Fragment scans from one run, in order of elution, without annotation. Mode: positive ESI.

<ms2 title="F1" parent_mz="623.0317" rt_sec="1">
<moz>351.959 393.971 415.976 455.987 475.992 477.988 540.005 541.009 558.017 623.031</moz>
<h>13 20 14 17 21 43 100 21 35 92</h>
</ms2>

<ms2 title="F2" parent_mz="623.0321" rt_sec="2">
<moz>331.955 393.972 415.974 455.984 475.993 477.991 540.006 541.008 558.019 623.032</moz>
<h>9 17 9 22 29 28 85 13 25 100</h>
</ms2>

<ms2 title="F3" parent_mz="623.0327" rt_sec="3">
<moz>331.952 393.972 413.977 455.988 475.994 477.990 540.006 541.009 558.016 623.032</moz>
<h>16 21 19 14 22 46 98 14 36 100</h>
</ms2>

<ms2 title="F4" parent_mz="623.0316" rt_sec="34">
<moz>393.969 413.976 415.974 455.984 475.992 477.989 540.005 541.009 558.016 623.031</moz>
<h>22 16 14 13 17 34 59 12 27 100</h>
</ms2>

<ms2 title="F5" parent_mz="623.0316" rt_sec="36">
<moz>331.954 393.968 413.973 415.972 455.986 475.992 477.988 540.007 558.017 623.029</moz>
<h>17 17 14 13 14 15 25 82 23 100</h>
</ms2>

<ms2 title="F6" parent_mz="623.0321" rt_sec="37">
<moz>331.952 393.971 415.971 455.986 475.992 477.988 540.007 541.008 558.016 623.030</moz>
<h>15 26 15 27 24 51 98 16 23 100</h>
</ms2>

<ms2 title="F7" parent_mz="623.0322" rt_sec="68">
<moz>331.952 393.972 413.980 415.977 455.990 475.991 477.989 540.006 558.017 623.032</moz>
<h>19 15 17 18 21 19 32 87 39 100</h>
</ms2>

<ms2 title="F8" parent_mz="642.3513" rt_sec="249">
<moz>86.104 120.082 216.122 300.151 378.241 438.471 450.765 541.099 551.026 577.558</moz>
<h>61 70 58 100 55 67 55 55 55 74</h>
</ms2>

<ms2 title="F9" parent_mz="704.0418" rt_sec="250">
<moz>120.080 132.104 136.077 317.150 326.181 538.190 543.048 631.094 644.009 645.017</moz>
<h>11 11 11 12 11 15 11 11 100 21</h>
</ms2>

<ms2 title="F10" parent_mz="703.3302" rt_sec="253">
<moz>136.077 186.121 213.163 336.985 455.224 521.771 570.841 644.013 645.013 645.508</moz>
<h>20 13 14 13 13 13 12 100 30 13</h>
</ms2>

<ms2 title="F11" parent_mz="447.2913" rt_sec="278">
<moz>102.059 107.970 115.037 156.078 157.019 171.033 175.060 295.195 296.929 447.291</moz>
<h>10 9 9 11 10 10 9 9 9 100</h>
</ms2>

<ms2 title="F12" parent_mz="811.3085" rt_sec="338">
<moz>187.099 200.899 349.053 374.911 409.162 425.136 426.139 427.128 617.969 704.963</moz>
<h>8 10 9 8 16 100 13 13 8 9</h>
</ms2>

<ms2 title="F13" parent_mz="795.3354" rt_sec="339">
<moz>173.038 257.189 397.191 408.905 409.163 411.178 645.012 655.067 673.016 729.929</moz>
<h>12 13 12 13 100 17 12 12 11 12</h>
</ms2>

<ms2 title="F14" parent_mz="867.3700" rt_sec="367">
<moz>437.191 453.169 454.170 455.171</moz>
<h>11 100 34 7</h>
</ms2>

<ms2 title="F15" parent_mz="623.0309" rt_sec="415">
<moz>393.969 413.979 415.973 455.986 475.993 477.988 540.005 541.006 558.016 623.030</moz>
<h>11 11 11 14 14 33 85 24 27 100</h>
</ms2>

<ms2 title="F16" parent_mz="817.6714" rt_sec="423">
<moz>124.995 133.986 184.071 185.084 197.152 234.985 419.178 507.985 643.998 692.996</moz>
<h>18 13 100 14 12 11 11 11 11 12</h>
</ms2>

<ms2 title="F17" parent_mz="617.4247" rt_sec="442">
<moz>206.971 247.210 269.935 331.953 339.303 455.979 457.972 477.986 540.005 558.020</moz>
<h>32 64 29 29 30 47 46 32 84 100</h>
</ms2>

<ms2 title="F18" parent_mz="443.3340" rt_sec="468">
<moz>123.113 187.112 201.181 264.270 284.266 340.316 373.231 410.767 440.400 443.334</moz>
<h>9 7 7 7 15 8 10 7 8 100</h>
</ms2>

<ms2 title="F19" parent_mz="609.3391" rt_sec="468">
<moz>121.031 192.916 245.142 312.993 323.704 329.199 355.830 529.161 542.023 609.338</moz>
<h>10 11 9 8 11 9 9 8 11 100</h>
</ms2>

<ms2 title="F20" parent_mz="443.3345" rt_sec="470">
<moz>135.111 225.123 245.059 283.255 284.264 289.695 313.282 342.941 345.246 443.336</moz>
<h>7 8 9 8 15 8 12 7 7 100</h>
</ms2>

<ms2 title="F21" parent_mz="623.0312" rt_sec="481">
<moz>351.956 413.973 415.974 455.989 475.996 477.992 540.007 541.003 558.017 623.033</moz>
<h>20 19 17 24 18 31 88 16 43 100</h>
</ms2>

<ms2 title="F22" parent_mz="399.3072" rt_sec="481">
<moz>116.968 139.892 164.988 217.046 251.224 287.951 343.239 372.954 397.290 399.307</moz>
<h>11 14 11 11 16 14 13 11 11 100</h>
</ms2>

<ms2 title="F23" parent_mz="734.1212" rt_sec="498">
<moz>109.026 136.982 183.209 184.073 186.078 310.316 633.623 692.317 730.544 731.601</moz>
<h>17 14 17 100 26 16 14 16 14 17</h>
</ms2>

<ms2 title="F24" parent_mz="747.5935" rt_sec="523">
<moz>124.995 184.072 265.292 310.301 339.292 603.520 603.557 605.549 615.322 659.281</moz>
<h>14 100 21 15 13 17 15 21 14 15</h>
</ms2>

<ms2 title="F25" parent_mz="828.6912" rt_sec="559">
<moz>86.100 97.064 125.000 184.071 185.105 264.269 619.600 630.615 631.625 648.637</moz>
<h>7 7 7 100 10 10 8 12 11 10</h>
</ms2>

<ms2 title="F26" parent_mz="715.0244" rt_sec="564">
<moz>117.089 137.096 175.131 184.073 186.126 270.709 291.213 308.288 577.521 603.433</moz>
<h>34 15 19 100 16 17 15 17 97 18</h>
</ms2>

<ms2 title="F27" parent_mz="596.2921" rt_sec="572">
<moz>158.151 249.127 283.263 308.976 310.317 340.358 365.266 497.281 538.310 596.296</moz>
<h>14 13 14 14 16 19 15 17 20 100</h>
</ms2>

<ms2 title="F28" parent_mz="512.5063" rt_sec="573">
<moz>197.033 256.263 291.078 347.141 348.140 385.193 403.203 404.206 441.262 459.264</moz>
<h>22 10 42 50 10 6 100 20 5 14</h>
</ms2>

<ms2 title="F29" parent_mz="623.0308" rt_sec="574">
<moz>264.269 265.268 393.971 415.967 455.990 477.991 540.006 541.016 558.017 623.030</moz>
<h>40 26 21 22 18 31 74 17 43 100</h>
</ms2>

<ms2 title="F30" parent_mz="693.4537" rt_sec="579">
<moz>87.042 211.096 437.213 505.349 506.356 545.630 551.510 690.448 691.461 693.455</moz>
<h>9 11 17 23 10 9 14 11 17 100</h>
</ms2>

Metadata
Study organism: Homo sapiens
Acquired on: maXis
Preparation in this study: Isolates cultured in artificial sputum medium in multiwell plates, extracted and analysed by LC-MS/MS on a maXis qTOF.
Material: culture
Medium: artificial sputum medium
Title: CF Strains ASM Media
Tags: Cystic Fibrosis, isolates, pathogen
